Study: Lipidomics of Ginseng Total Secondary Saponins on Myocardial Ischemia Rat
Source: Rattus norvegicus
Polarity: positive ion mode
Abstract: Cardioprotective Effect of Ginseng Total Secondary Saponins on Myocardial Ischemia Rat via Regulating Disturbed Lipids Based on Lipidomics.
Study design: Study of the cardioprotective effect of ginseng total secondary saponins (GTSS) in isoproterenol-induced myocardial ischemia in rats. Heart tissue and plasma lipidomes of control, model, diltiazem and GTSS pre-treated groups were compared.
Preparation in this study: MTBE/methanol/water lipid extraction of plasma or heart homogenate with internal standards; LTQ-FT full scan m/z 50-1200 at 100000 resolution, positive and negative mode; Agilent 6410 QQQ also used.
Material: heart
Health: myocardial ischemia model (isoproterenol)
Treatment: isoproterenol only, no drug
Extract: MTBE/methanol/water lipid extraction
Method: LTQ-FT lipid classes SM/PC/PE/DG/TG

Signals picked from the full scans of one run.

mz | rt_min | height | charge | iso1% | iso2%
809.621 | 13.82 | 3.3e4 | - | - | -
627.532 | 13.82 | 2.5e4 | - | - | -
697.541 | 13.82 | 9.8e3 | - | - | -
852.700 | 13.85 | 9.8e3 | - | - | -
905.680 | 13.85 | 9.7e3 | - | - | -
636.628 | 13.86 | 1.1e5 | 1 | 39 | -
829.715 | 13.86 | 9.0e4 | 1 | 54 | 18
618.618 | 13.86 | 2.3e4 | - | - | -
658.610 | 13.86 | 1.9e4 | - | - | -
794.602 | 13.86 | 8.7e3 | - | - | -
662.644 | 13.88 | 1.9e4 | - | - | -
768.552 | 13.90 | 6.0e3 | - | - | -
830.551 | 13.90 | 5.6e3 | - | - | -
590.237 | 13.91 | 8.6e3 | - | - | -
872.710 | 13.93 | 1.7e4 | - | - | -
846.694 | 13.93 | 1.5e4 | - | - | -
681.518 | 13.93 | 1.0e4 | - | - | -
441.188 | 13.93 | 7.1e3 | - | - | -
792.595 | 13.94 | 6.6e4 | - | - | -
696.537 | 13.97 | 2.1e4 | - | - | -
403.232 | 13.97 | 6.5e3 | - | - | -
812.653 | 14.07 | 5.0e6 | 1 | 57 | 17
795.628 | 14.07 | 3.9e5 | 1 | 54 | 15
833.584 | 14.07 | 2.1e5 | 1 | 54 | 23
650.644 | 14.07 | 1.5e5 | 1 | 40 | -
406.327 | 14.07 | 1.5e5 | 2 | 43 | -
701.493 | 14.07 | 1.1e5 | 1 | 31 | -
863.665 | 14.07 | 1.0e5 | 1 | 59 | -
814.577 | 14.07 | 8.6e4 | 1 | 39 | 15
717.467 | 14.07 | 2.5e4 | - | - | -
813.696 | 14.07 | 1.7e4 | - | - | -
813.686 | 14.07 | 1.6e4 | - | - | -
813.729 | 14.07 | 1.5e4 | - | - | -
813.777 | 14.07 | 1.2e4 | - | - | -
817.610 | 14.08 | 1.6e5 | 1 | 54 | -
840.685 | 14.08 | 5.3e4 | - | - | -
632.634 | 14.08 | 2.1e4 | - | - | -
664.659 | 14.25 | 2.4e4 | 1 | 53 | -
429.240 | 14.25 | 8.8e3 | - | - | -
403.232 | 14.28 | 8.9e3 | - | - | -
786.600 | 14.28 | 7.6e3 | - | - | -
681.518 | 14.33 | 6.9e3 | - | - | -
810.600 | 14.36 | 1.3e4 | - | - | -
533.527 | 14.36 | 1.2e4 | - | - | -
969.773 | 14.36 | 9.9e3 | - | - | -
764.675 | 14.42 | 1.9e4 | - | - | -
892.737 | 14.42 | 6.5e3 | - | - | -
964.900 | 14.44 | 6.2e4 | 1 | 46 | -
790.691 | 14.44 | 2.1e4 | 1 | 42 | -
918.754 | 14.44 | 1.7e4 | - | - | -
816.707 | 14.47 | 2.1e4 | 1 | 78 | -
894.754 | 14.49 | 1.2e5 | 1 | 52 | 15
868.738 | 14.49 | 4.8e4 | 1 | 57 | -
842.723 | 14.49 | 3.1e4 | 1 | 49 | -
915.683 | 14.49 | 2.6e4 | 1 | 62 | -
899.710 | 14.49 | 1.7e4 | 1 | 61 | -
919.757 | 14.49 | 1.2e4 | - | - | -
965.699 | 14.49 | 9.1e3 | - | - | -
768.553 | 14.49 | 8.4e3 | - | - | -
429.240 | 14.49 | 7.6e3 | - | - | -
890.673 | 14.52 | 6.7e3 | - | - | -
811.604 | 14.58 | 7.0e3 | - | - | -
403.233 | 14.60 | 1.0e4 | - | - | -
718.470 | 14.60 | 1.0e4 | - | - | -
425.215 | 14.60 | 8.8e3 | - | - | -
830.551 | 14.60 | 8.6e3 | - | - | -
429.240 | 14.60 | 5.1e3 | - | - | -
996.801 | 14.61 | 9.2e3 | - | - | -
833.585 | 14.61 | 6.2e3 | - | - | -
944.769 | 14.64 | 3.3e4 | 1 | 59 | -
970.786 | 14.64 | 1.5e4 | 1 | 78 | -
810.624 | 14.64 | 1.1e4 | - | - | -
901.647 | 14.68 | 7.5e4 | 1 | 74 | 18
931.728 | 14.68 | 2.0e4 | 1 | 68 | -
792.551 | 14.68 | 5.8e3 | - | - | -
758.567 | 14.68 | 5.1e3 | - | - | -
880.717 | 14.69 | 5.8e5 | 1 | 68 | 19
885.673 | 14.69 | 5.6e4 | 1 | 64 | 18
863.691 | 14.69 | 4.8e4 | 1 | 58 | -
440.358 | 14.69 | 1.4e4 | - | - | -
908.749 | 14.71 | 2.0e4 | 1 | 55 | -
786.600 | 14.71 | 7.3e3 | - | - | -
915.682 | 14.75 | 1.1e4 | 1 | 61 | -
810.599 | 14.80 | 1.0e4 | - | - | -
920.770 | 14.82 | 1.5e5 | 1 | 70 | 20
941.698 | 14.82 | 2.4e4 | 1 | 67 | -
905.680 | 14.82 | 1.1e4 | - | - | -
927.661 | 14.82 | 1.0e4 | - | - | -
718.470 | 14.82 | 6.5e3 | - | - | -
925.725 | 14.83 | 1.5e4 | - | - | -
844.738 | 14.85 | 2.9e5 | 1 | 58 | 16
679.511 | 14.85 | 2.0e5 | 1 | 38 | -
818.723 | 14.85 | 1.4e5 | 1 | 39 | 14
814.577 | 14.85 | 8.6e4 | 1 | 42 | -
946.785 | 14.85 | 6.9e4 | 1 | 71 | -
792.707 | 14.85 | 6.0e4 | 1 | 69 | -
696.538 | 14.85 | 3.8e4 | 1 | 37 | -
865.668 | 14.85 | 3.1e4 | 1 | 75 | -
849.694 | 14.85 | 2.4e4 | - | - | -
766.692 | 14.85 | 2.4e4 | - | - | -
967.715 | 14.85 | 1.6e4 | - | - | -
891.683 | 14.86 | 5.5e4 | - | - | -
918.702 | 14.86 | 4.9e4 | - | - | -
875.709 | 14.86 | 3.9e4 | 1 | 53 | -
870.717 | 14.86 | 1.6e4 | 1 | 59 | -
901.725 | 14.88 | 5.4e4 | 1 | 73 | -
896.769 | 14.91 | 8.4e5 | 1 | 63 | 17
870.754 | 14.91 | 4.4e5 | 1 | 57 | 20
919.703 | 14.91 | 1.3e4 | - | - | -
917.699 | 14.92 | 7.7e4 | - | - | -
892.687 | 14.94 | 3.9e4 | - | - | -
905.678 | 14.94 | 1.8e4 | - | - | -
896.815 | 14.94 | 6.7e3 | - | - | -
972.801 | 14.95 | 3.0e4 | 1 | 62 | -
948.801 | 15.03 | 6.8e4 | 1 | 77 | -
966.789 | 15.03 | 1.3e4 | - | - | -
940.772 | 15.05 | 1.9e4 | 1 | 69 | -
970.733 | 15.06 | 8.9e3 | - | - | -
858.754 | 15.08 | 6.1e4 | 1 | 58 | -
832.738 | 15.08 | 2.9e4 | - | - | -
884.769 | 15.11 | 3.1e4 | 1 | 80 | -
902.727 | 15.14 | 2.2e4 | - | - | -
899.778 | 15.14 | 1.4e4 | - | - | -
922.785 | 15.15 | 2.4e5 | 1 | 72 | 20
944.717 | 15.15 | 4.1e4 | 1 | 23 | -
927.740 | 15.15 | 3.1e4 | 1 | 51 | -
943.714 | 15.20 | 5.8e4 | - | - | -
810.600 | 15.20 | 1.8e4 | - | - | -
815.581 | 15.20 | 1.8e4 | - | - | -
702.496 | 15.20 | 1.0e4 | - | - | -
948.801 | 15.26 | 8.0e4 | 1 | 59 | 21
974.816 | 15.28 | 2.4e4 | - | - | -
696.536 | 15.28 | 2.4e4 | - | - | -
820.738 | 15.29 | 2.8e5 | 1 | 57 | 14
893.699 | 15.29 | 1.3e5 | 1 | 56 | -
794.722 | 15.29 | 4.6e4 | - | - | -
851.709 | 15.29 | 4.3e4 | - | - | -
867.683 | 15.29 | 4.0e4 | 1 | 65 | -
436.385 | 15.31 | 4.0e4 | - | - | -
872.769 | 15.32 | 1.6e6 | 1 | 61 | 18
846.754 | 15.32 | 6.6e5 | 1 | 59 | 16
877.725 | 15.32 | 7.4e4 | 1 | 71 | -
905.681 | 15.32 | 2.3e4 | - | - | -
898.785 | 15.37 | 1.4e6 | 1 | 63 | 16
795.725 | 15.37 | 2.8e4 | - | - | -
903.740 | 15.38 | 6.3e4 | 1 | 58 | -
919.714 | 15.40 | 8.3e4 | 1 | 71 | -
930.760 | 15.49 | 1.6e4 | - | - | -
950.817 | 15.52 | 7.6e4 | 1 | 70 | 21
971.746 | 15.52 | 2.1e4 | - | - | -
834.754 | 15.57 | 4.2e4 | 1 | 43 | -
860.769 | 15.58 | 6.8e4 | 1 | 71 | -
886.785 | 15.58 | 5.6e4 | 1 | 64 | -
881.699 | 15.58 | 1.7e4 | - | - | -
792.546 | 15.60 | 5.0e3 | - | - | -
862.775 | 15.63 | 1.1e4 | - | - | -
924.801 | 15.64 | 1.7e5 | 1 | 62 | -
976.832 | 15.64 | 2.4e4 | - | - | -
929.756 | 15.64 | 2.0e4 | - | - | -
912.800 | 15.64 | 9.8e3 | - | - | -
945.730 | 15.67 | 3.8e4 | 1 | 63 | -
810.625 | 15.75 | 1.7e4 | - | - | -
905.677 | 15.77 | 1.5e4 | - | - | -
927.661 | 15.78 | 1.5e4 | - | - | -
702.496 | 15.78 | 1.4e4 | - | - | -
869.699 | 15.81 | 5.6e4 | - | - | -
870.702 | 15.81 | 5.2e4 | - | - | -
851.779 | 15.83 | 4.6e4 | - | - | -
853.725 | 15.84 | 6.6e4 | 1 | 70 | -
848.735 | 15.84 | 4.8e4 | 1 | 61 | -
796.739 | 15.86 | 4.1e4 | - | - | -
876.755 | 15.86 | 1.5e4 | - | - | -
848.769 | 15.87 | 1.5e6 | 1 | 53 | 15
822.754 | 15.87 | 2.5e5 | 1 | 64 | -
679.511 | 15.87 | 2.3e5 | - | - | -
879.740 | 15.87 | 1.2e5 | 1 | 48 | -
575.503 | 15.87 | 3.5e4 | - | - | -
424.385 | 15.87 | 3.3e4 | - | - | -
874.785 | 15.89 | 2.6e6 | 1 | 64 | 22
437.392 | 15.89 | 7.1e4 | 2 | 60 | -
815.580 | 15.89 | 3.3e4 | - | - | -
900.800 | 15.90 | 2.1e6 | 1 | 54 | 17
895.714 | 15.90 | 1.5e5 | 1 | 59 | -
450.400 | 15.90 | 4.6e4 | - | - | -
792.596 | 15.93 | 1.7e5 | 1 | 49 | -
680.514 | 15.93 | 1.1e5 | - | - | -
921.730 | 15.93 | 9.8e4 | 1 | 50 | -
809.622 | 15.93 | 7.9e4 | - | - | -
696.538 | 15.93 | 5.0e4 | - | - | -
900.840 | 15.93 | 2.2e4 | - | - | -
905.756 | 15.95 | 7.8e4 | 1 | 50 | -
905.678 | 15.96 | 2.1e4 | - | - | -
926.816 | 16.02 | 8.6e4 | 1 | 71 | 24
952.832 | 16.07 | 5.8e4 | 1 | 66 | 25
883.714 | 16.13 | 2.0e4 | - | - | -
914.817 | 16.13 | 2.0e4 | 1 | 83 | -
909.730 | 16.13 | 1.5e4 | - | - | -
862.785 | 16.15 | 8.8e4 | 1 | 59 | 19
888.801 | 16.15 | 6.9e4 | 1 | 66 | -
836.769 | 16.15 | 3.8e4 | 1 | 45 | -
948.750 | 16.24 | 1.2e4 | - | - | -
931.771 | 16.24 | 1.2e4 | - | - | -
910.821 | 16.30 | 1.1e4 | - | - | -
816.583 | 16.30 | 7.5e3 | - | - | -
898.784 | 16.32 | 6.3e3 | - | - | -
702.496 | 16.35 | 1.6e4 | - | - | -
809.622 | 16.44 | 4.3e4 | - | - | -
824.770 | 16.46 | 2.2e5 | - | - | -
898.733 | 16.46 | 6.7e4 | - | - | -
929.835 | 16.46 | 5.8e4 | - | - | -
882.759 | 16.46 | 4.9e4 | - | - | -
815.580 | 16.46 | 3.3e4 | - | - | -
826.776 | 16.46 | 3.3e4 | - | - | -
855.740 | 16.47 | 6.2e4 | 1 | 62 | -
850.785 | 16.50 | 1.1e6 | 1 | 56 | -
871.715 | 16.50 | 5.6e4 | - | - | -
438.400 | 16.50 | 4.4e4 | - | - | -
876.800 | 16.52 | 1.7e6 | 1 | 57 | 19
902.816 | 16.52 | 1.1e6 | 1 | 63 | 20
825.773 | 16.52 | 1.2e5 | - | - | -
897.730 | 16.52 | 1.0e5 | - | - | -
928.832 | 16.52 | 9.0e4 | - | - | -
881.756 | 16.52 | 8.7e4 | - | - | -
907.772 | 16.52 | 4.9e4 | 1 | 62 | -
814.577 | 16.53 | 8.7e4 | - | - | -
923.746 | 16.53 | 8.6e4 | 1 | 49 | -
680.515 | 16.53 | 7.8e4 | - | - | -
793.599 | 16.53 | 5.6e4 | - | - | -
850.750 | 16.53 | 3.5e4 | - | - | -
872.718 | 16.56 | 3.3e4 | - | - | -
860.805 | 16.73 | 1.6e4 | 1 | 53 | -
681.518 | 16.73 | 7.9e3 | - | - | -
911.746 | 16.76 | 1.1e4 | 1 | 71 | -
794.602 | 16.78 | 8.8e3 | - | - | -
590.237 | 16.78 | 7.8e3 | - | - | -
927.661 | 16.78 | 7.8e3 | - | - | -
890.816 | 16.79 | 6.2e4 | 1 | 58 | 17
864.801 | 16.79 | 4.3e4 | 1 | 60 | 23
916.832 | 16.79 | 2.8e4 | 1 | 61 | -
838.785 | 16.79 | 1.7e4 | 1 | 60 | -
885.730 | 16.79 | 8.7e3 | 1 | 78 | -
566.427 | 16.81 | 6.0e3 | - | - | -
886.821 | 16.86 | 9.3e3 | - | - | -
912.837 | 16.89 | 1.2e4 | 1 | 86 | -
900.803 | 16.90 | 7.9e3 | - | - | -
875.788 | 16.92 | 8.7e3 | - | - | -
429.240 | 16.94 | 7.6e3 | - | - | -
441.189 | 16.95 | 1.1e4 | - | - | -
874.785 | 16.98 | 8.2e3 | - | - | -
812.655 | 17.00 | 5.3e3 | - | - | -
717.467 | 17.08 | 1.1e4 | - | - | -
590.237 | 17.08 | 7.0e3 | - | - | -
932.852 | 17.11 | 1.7e4 | - | - | -
874.733 | 17.11 | 1.7e4 | - | - | -
878.816 | 17.16 | 5.9e5 | 1 | 65 | 18
904.832 | 17.16 | 5.0e5 | 1 | 61 | 21
852.801 | 17.16 | 2.1e5 | 1 | 63 | 17
930.848 | 17.16 | 7.6e4 | 1 | 85 | -
899.746 | 17.16 | 6.8e4 | 1 | 69 | -
883.772 | 17.16 | 4.8e4 | 1 | 78 | -
815.581 | 17.16 | 3.3e4 | - | - | -
925.761 | 17.17 | 7.5e4 | 1 | 62 | 21
909.788 | 17.17 | 4.0e4 | 1 | 57 | -
810.626 | 17.17 | 1.9e4 | - | - | -
873.730 | 17.20 | 2.3e4 | - | - | -
905.676 | 17.20 | 1.7e4 | - | - | -
956.864 | 17.20 | 1.4e4 | 1 | 55 | -
830.551 | 17.20 | 6.5e3 | - | - | -
590.237 | 17.25 | 8.9e3 | - | - | -
566.427 | 17.31 | 6.8e3 | - | - | -
862.822 | 17.39 | 1.8e4 | 1 | 64 | -
429.240 | 17.39 | 8.7e3 | - | - | -
403.232 | 17.39 | 8.5e3 | - | - | -
810.600 | 17.39 | 5.2e3 | - | - | -
836.806 | 17.42 | 1.2e4 | - | - | -
876.801 | 17.42 | 8.8e3 | - | - | -
883.751 | 17.42 | 5.5e3 | - | - | -
718.471 | 17.45 | 5.2e3 | - | - | -
892.832 | 17.48 | 2.0e4 | 1 | 55 | -
918.848 | 17.50 | 1.1e4 | 1 | 73 | -
866.817 | 17.50 | 9.5e3 | - | - | -
944.863 | 17.50 | 6.1e3 | - | - | -
413.266 | 17.53 | 5.2e3 | - | - | -
900.800 | 17.63 | 7.6e3 | - | - | -
902.818 | 17.63 | 7.4e3 | - | - | -
927.662 | 17.63 | 6.5e3 | - | - | -
995.331 | 17.68 | 7.5e3 | 1 | 58 | -
403.232 | 17.69 | 7.4e3 | - | - | -
994.330 | 17.69 | 5.9e3 | - | - | -
872.769 | 17.71 | 6.0e3 | - | - | -
877.805 | 17.74 | 6.0e3 | - | - | -
905.679 | 17.76 | 6.6e3 | - | - | -
874.786 | 17.79 | 9.2e3 | - | - | -
794.601 | 17.79 | 8.2e3 | - | - | -
816.584 | 17.79 | 7.7e3 | - | - | -
681.518 | 17.79 | 7.2e3 | - | - | -
803.543 | 17.79 | 6.1e3 | - | - | -
701.493 | 17.80 | 7.5e4 | 1 | 36 | -
958.879 | 17.80 | 3.0e4 | 1 | 77 | -
696.537 | 17.80 | 1.9e4 | 1 | 32 | -
717.467 | 17.80 | 1.6e4 | 1 | 55 | -
425.215 | 17.80 | 1.1e4 | - | - | -
403.232 | 17.80 | 8.4e3 | - | - | -
906.848 | 17.82 | 1.0e5 | 1 | 64 | 20
932.863 | 17.82 | 4.8e4 | 1 | 66 | 18
927.777 | 17.82 | 2.2e4 | 1 | 76 | -
984.895 | 17.82 | 1.8e4 | 1 | 76 | -
898.786 | 17.82 | 7.6e3 | - | - | -
953.793 | 17.82 | 7.2e3 | - | - | -
911.803 | 17.84 | 1.1e4 | 1 | 80 | -
880.832 | 17.87 | 6.5e4 | 1 | 59 | -
901.761 | 17.87 | 1.5e4 | - | - | -
885.787 | 17.88 | 8.4e3 | - | - | -
937.818 | 17.92 | 5.9e3 | - | - | -
902.818 | 18.00 | 5.8e3 | - | - | -
875.789 | 18.03 | 5.9e3 | - | - | -
697.541 | 18.04 | 5.1e3 | - | - | -
864.837 | 18.16 | 8.6e3 | - | - | -
900.801 | 18.17 | 5.8e3 | - | - | -
920.863 | 18.19 | 6.1e3 | - | - | -
803.543 | 18.40 | 5.6e3 | - | - | -
697.540 | 18.41 | 6.0e3 | - | - | -
848.769 | 18.41 | 5.3e3 | - | - | -
812.655 | 18.41 | 5.2e3 | - | - | -
905.679 | 18.41 | 5.2e3 | - | - | -
442.191 | 18.41 | 5.0e3 | - | - | -
830.551 | 18.50 | 5.3e3 | - | - | -
961.899 | 18.58 | 1.4e4 | 1 | 27 | -
986.911 | 18.58 | 1.4e4 | 1 | 91 | -
934.879 | 18.61 | 1.7e4 | 1 | 77 | -
696.537 | 18.61 | 1.2e4 | - | - | -
960.896 | 18.63 | 2.0e4 | - | - | -
908.864 | 18.63 | 1.2e4 | - | - | -
403.233 | 18.63 | 7.0e3 | - | - | -
909.868 | 18.68 | 7.8e3 | - | - | -
902.816 | 18.71 | 6.9e3 | - | - | -
850.787 | 18.81 | 5.3e3 | - | - | -
413.266 | 18.95 | 5.2e3 | - | - | -
718.470 | 19.23 | 6.1e3 | - | - | -
988.925 | 19.46 | 9.6e3 | 1 | 46 | -
962.911 | 19.48 | 8.4e3 | - | - | -
425.214 | 19.74 | 9.2e3 | - | - | -
681.518 | 19.84 | 5.6e3 | - | - | -
566.427 | 19.84 | 5.2e3 | - | - | -
441.188 | 19.89 | 1.5e4 | - | - | -
429.240 | 19.89 | 1.3e4 | - | - | -
425.215 | 19.89 | 1.2e4 | 1 | 22 | -
403.233 | 19.89 | 6.2e3 | - | - | -
810.625 | 19.90 | 6.9e3 | - | - | -
403.233 | 20.22 | 5.2e3 | - | - | -
794.601 | 20.22 | 5.1e3 | - | - | -
429.240 | 20.25 | 1.1e4 | - | - | -
413.266 | 20.25 | 5.3e3 | - | - | -
425.215 | 20.64 | 1.0e4 | - | - | -
794.602 | 20.66 | 5.1e3 | - | - | -
425.214 | 21.01 | 9.0e3 | - | - | -
590.237 | 21.16 | 1.3e4 | 1 | 29 | -
413.266 | 21.61 | 7.2e3 | - | - | -
429.240 | 21.94 | 1.0e4 | - | - | -
681.517 | 22.42 | 5.4e3 | - | - | -
